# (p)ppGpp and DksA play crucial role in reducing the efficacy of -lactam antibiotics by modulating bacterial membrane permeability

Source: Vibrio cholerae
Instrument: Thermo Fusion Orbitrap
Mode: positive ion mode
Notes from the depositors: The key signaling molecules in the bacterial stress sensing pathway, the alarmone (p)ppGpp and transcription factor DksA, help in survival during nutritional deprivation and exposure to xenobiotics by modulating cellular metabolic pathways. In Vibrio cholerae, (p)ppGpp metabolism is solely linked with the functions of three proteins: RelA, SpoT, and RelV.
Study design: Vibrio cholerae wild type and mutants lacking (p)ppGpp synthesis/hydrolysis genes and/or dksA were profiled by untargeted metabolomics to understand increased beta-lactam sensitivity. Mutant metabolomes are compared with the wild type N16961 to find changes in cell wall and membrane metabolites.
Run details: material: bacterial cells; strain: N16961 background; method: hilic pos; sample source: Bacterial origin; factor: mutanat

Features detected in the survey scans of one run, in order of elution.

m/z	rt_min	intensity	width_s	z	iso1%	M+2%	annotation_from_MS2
388.254	1.34	1.0e5	7	-	-	-
520.333	1.34	9.4e4	5	-	-	-
362.759	1.34	9.1e4	7	2	31	-
381.251	1.34	9.0e4	5	-	-	-
328.259	1.34	7.9e4	5	-	-	-
562.343	1.34	7.8e4	5	-	-	-
464.217	1.34	7.7e4	5	-	-	-
246.243	1.37	4.4e6	7	1	15	-	C14H32NO2+
230.248	1.37	6.0e5	7	1	16	-
528.189	1.37	1.0e5	7	-	-	-
300.202	1.37	9.0e4	12	-	-	-
453.344	1.40	3.3e6	14	1	26	3	C24H45N4O4+
491.300	1.40	1.2e6	11	1	23	3
511.397	1.40	5.3e5	11	1	30	-	C26H51N6O4+
566.428	1.40	3.9e5	11	1	32	8
470.370	1.40	3.0e5	16	1	25	-
679.512	1.40	1.4e5	9	1	46	-
604.383	1.40	1.2e5	9	1	33	-
288.253	1.40	1.1e5	11	-	-	-
344.266	1.40	1.0e5	18	1	19	-
498.401	1.40	9.1e4	12	1	22	-
340.260	1.43	8.8e5	16	1	19	2	C18H34N3O3+
475.326	1.43	2.4e5	11	1	25	-
378.215	1.43	2.4e5	12	1	17	7
174.160	1.43	2.2e5	16	1	9	-
398.313	1.43	1.9e5	12	1	24	-
262.238	1.43	1.3e5	23	1	16	-
227.176	1.46	1.4e6	14	1	13	-	C12H23N2O2+
285.229	1.46	6.7e5	12	1	16	-
265.131	1.46	3.6e5	14	1	11	8
245.186	1.46	1.2e5	16	-	-	-
298.097	1.49	2.6e5	19	1	12	6	5'-methylthioadenosine, C11H15N5O3S [M+H]+
296.136	1.52	1.5e6	21	1	13	1
112.896	1.52	2.0e5	19	-	-	-
136.940	1.52	1.2e5	25	-	-	-
123.055	1.55	8.5e4	16	1	7	-
349.055	1.64	8.6e4	9	1	13	-
192.159	1.64	8.1e4	19	1	10	-	C9H22NO3+
754.926	1.67	1.1e5	11	-	-	-
752.929	1.67	8.4e4	11	-	-	-
756.923	1.67	7.9e4	11	-	-	-
311.099	1.70	6.7e5	21	1	14	2	C12H15N4O6+
79.021	1.70	2.4e5	18	-	-	-
137.046	1.70	1.0e5	27	-	-	-
332.331	1.73	1.4e5	9	1	28	-	C23H42N [M]+
304.300	1.76	4.8e5	9	1	23	-
219.215	1.76	1.2e5	35	1	7	-
168.066	1.82	9.4e4	14	1	9	-	C8H10NO3+
731.999	1.90	2.7e5	60	1	8	-
730.002	1.90	1.4e5	58	-	-	-
218.212	1.93	8.8e5	35	-	-	-
733.996	1.93	3.1e5	60	-	-	-
735.993	1.93	2.5e5	60	-	-	-
480.309	2.05	1.4e5	12	1	27	5	LPE 18:1, C23H46NO7P [M+H]+
737.990	2.08	1.5e5	58	-	-	-
454.293	2.11	1.2e5	12	1	21	-
452.277	2.17	2.0e5	18	1	21	3	LPE 16:1, C21H42NO7P [M+H]+
304.300	2.29	1.6e5	10	1	21	-	C21H38N [M]+
391.054	2.31	1.9e5	42	-	-	-
393.051	2.31	1.9e5	42	-	-	-
872.076	2.31	1.4e5	40	-	-	-
662.061	2.31	8.5e4	42	-	-	-
707.076	2.34	4.7e5	42	1	6	-
712.067	2.34	3.4e5	42	-	-	-
179.041	2.34	2.3e5	40	-	-	-
446.054	2.34	2.2e5	42	1	16	59
444.057	2.34	1.8e5	40	-	-	-
874.074	2.34	1.7e5	35	1	82	57
718.057	2.34	1.2e5	42	-	-	-
658.067	2.34	1.0e5	44	1	13	101
609.058	2.34	7.5e4	42	-	-	-
719.058	2.37	8.6e5	44	1	6	-
873.075	2.37	1.6e5	38	-	-	-
605.064	2.37	1.3e5	42	1	56	99
871.078	2.37	9.2e4	38	-	-	-
395.048	2.37	9.1e4	42	-	-	-
552.060	2.40	3.7e5	40	-	-	-
287.044	2.40	3.4e5	40	-	-	-
553.059	2.40	3.1e5	38	-	-	-
554.057	2.40	3.0e5	40	1	52	38
716.061	2.40	2.6e5	40	-	-	-
551.062	2.40	2.2e5	40	-	-	-
501.054	2.40	1.6e5	40	1	8	47
389.056	2.40	8.1e4	42	-	-	-
713.067	2.43	4.6e6	42	1	8	80
711.070	2.43	3.9e6	42	-	-	-
717.061	2.43	2.1e6	42	-	-	-
709.073	2.43	2.0e6	42	1	7	-
285.047	2.43	5.4e5	40	-	-	-
283.050	2.43	3.4e5	40	-	-	-
499.057	2.43	2.1e5	42	-	-	-
497.060	2.43	1.7e5	42	1	14	-
550.063	2.43	1.6e5	42	-	-	-
289.041	2.43	1.1e5	40	-	-	-
338.050	2.46	5.9e5	38	-	-	-
721.055	2.46	2.8e5	42	1	7	-
342.044	2.46	1.9e5	40	-	-	-
181.038	2.46	7.7e4	36	-	-	-
340.047	2.49	4.8e5	40	-	-	-
336.053	2.49	2.9e5	40	-	-	-
177.044	2.49	2.6e5	38	-	-	-
232.044	2.49	7.7e4	36	-	-	-
113.035	2.57	1.8e5	12	-	-	-	C4H5N2O2+
245.077	2.57	1.2e5	12	1	10	-
137.046	2.60	8.6e6	14	1	5	-
393.286	2.60	1.7e6	7	1	23	-
432.238	2.60	1.2e6	7	1	24	3
326.110	2.60	1.2e6	18	1	13	1
415.212	2.60	7.0e5	7	1	28	3
136.062	2.60	4.3e5	10	1	6	-	C5H6N5+
473.265	2.60	3.6e5	5	1	26	-
273.084	2.60	3.1e5	7	1	11	-	C10H9N8O2+
376.259	2.60	3.1e5	7	1	20	-
434.313	2.60	2.0e5	7	-	-	-
138.043	2.60	1.2e5	12	-	-	-
152.057	2.60	8.2e4	19	-	-	-
268.104	2.63	8.1e6	21	1	11	1
124.039	2.63	5.2e6	7	1	6	-	C6H6NO2+
231.170	2.63	5.1e5	7	1	12	-	C11H23N2O3+
404.143	2.63	3.7e5	12	1	15	-
197.001	2.63	2.0e5	5	-	-	-
155.974	2.63	1.9e5	5	-	-	-
302.207	2.63	1.6e5	9	1	14	-
269.101	2.63	1.3e5	21	-	-	-
175.002	2.69	1.1e6	11	1	6	8
246.206	2.69	1.4e5	18	1	14	-	C13H28NO3+
159.028	2.69	1.1e5	14	1	8	-
364.065	2.72	3.1e5	16	-	-	-
356.965	2.72	9.6e4	12	1	10	37
331.125	2.75	1.2e5	7	-	-	-	C12H19N4O7+
291.049	2.81	1.8e5	21	1	13	9
332.218	2.81	1.3e5	12	1	16	-
217.155	2.81	1.1e5	9	-	-	-
112.896	2.84	1.6e5	42	-	-	-
288.192	2.87	1.9e5	11	1	14	-	C13H26N3O4+
543.205	2.90	1.2e5	9	1	23	-
276.108	2.92	9.1e6	7	1	12	1	C11H18NO7+
573.190	2.92	1.0e6	7	1	23	-
393.286	2.92	8.9e5	7	1	21	2
334.161	2.92	8.4e5	9	1	13	1
551.208	2.92	7.0e5	7	1	25	-	C22H35N2O14+
298.090	2.92	7.0e5	9	1	13	-
321.166	2.92	4.2e5	11	1	15	-	C13H25N2O7+
432.238	2.92	4.1e5	7	1	26	-
186.076	2.92	3.2e5	7	1	8	-	C8H12NO4+
138.055	2.92	1.9e5	7	-	-	-
415.211	2.92	1.9e5	7	1	28	-
713.067	2.92	1.1e5	12	-	-	-
434.313	2.92	1.1e5	7	1	23	-
711.070	2.92	9.6e4	14	-	-	-
715.064	2.92	9.3e4	9	-	-	-
733.996	2.92	8.7e4	7	-	-	-
453.167	2.92	8.4e4	12	1	32	-
731.999	2.92	7.9e4	7	-	-	-
735.993	2.92	7.6e4	7	-	-	-
314.064	2.95	3.7e6	9	1	12	7
589.164	2.95	1.0e6	9	1	24	-
387.151	2.95	3.5e5	9	1	17	-
352.019	2.95	2.2e5	9	1	13	13
221.170	2.95	1.4e5	12	2	28	-
425.952	2.95	7.5e4	9	-	-	-
359.229	2.98	2.4e5	7	1	14	-	C16H31N4O5+
302.196	3.04	8.3e6	7	1	16	1
220.118	3.04	5.7e5	7	1	9	-	pantothenic acid, C9H17NO5 [M+H]+
233.150	3.04	2.9e5	9	1	11	-
258.170	3.04	1.5e5	7	1	13	-	C13H24NO4+
231.170	3.04	8.6e4	7	-	-	-	C11H23N2O3+
230.248	3.07	5.0e5	9	1	13	-
570.917	3.07	8.4e4	9	1	37	-
345.213	3.10	1.2e5	7	-	-	-	C15H29N4O5+
446.261	3.10	1.1e5	7	1	17	-	C19H36N5O7+
487.287	3.10	1.1e5	7	-	-	-	C21H39N6O7+
290.171	3.10	9.8e4	9	-	-	-	C12H24N3O5+
223.094	3.13	4.5e5	18	1	9	-	C8H11N6O2+
219.134	3.13	1.9e5	7	-	-	-
402.212	3.13	1.1e5	7	1	17	-	C19H32NO8+
150.006	3.13	1.0e5	18	-	-	-
139.050	3.16	3.4e6	7	1	6	-	Urocanic acid, C6H6N2O2 [M+H]+
112.051	3.16	9.9e5	18	1	5	-	Cytosine, C4H5N3O [M+H]+
202.217	3.16	2.0e5	5	-	-	-
288.253	3.19	1.5e5	7	-	-	-
130.159	3.19	8.5e4	7	-	-	-
380.131	3.25	3.6e5	9	1	13	-
380.976	3.28	1.0e5	34	1	15	44
439.330	3.28	7.9e4	12	1	26	-
202.180	3.31	8.2e6	26	1	12	1	4-Hydroxy-1-(2-hydroxyethyl)-2,2,6,6-tetramethylpiperidine, C11H23NO2 [M+H]+
270.091	3.34	4.2e5	28	-	-	-
267.072	3.37	2.1e5	26	-	-	-	C10H11N4O5+
220.118	3.37	9.0e4	7	1	10	-	C9H18NO5+
327.141	3.43	5.0e5	28	1	13	1
285.083	3.46	1.5e5	21	1	11	-	C10H13N4O6+
314.146	3.46	9.1e4	26	1	17	-
345.000	3.46	7.7e4	32	1	12	-
649.057	3.48	8.0e4	28	-	-	-
137.046	3.51	5.6e6	26	1	5	-
269.088	3.51	3.6e6	28	-	-	-
559.151	3.51	1.4e5	25	1	23	6	C20H24N8NaO10+
138.043	3.51	8.5e4	28	-	-	-
307.044	3.54	4.6e6	30	1	11	7
537.169	3.54	1.2e6	25	1	22	4
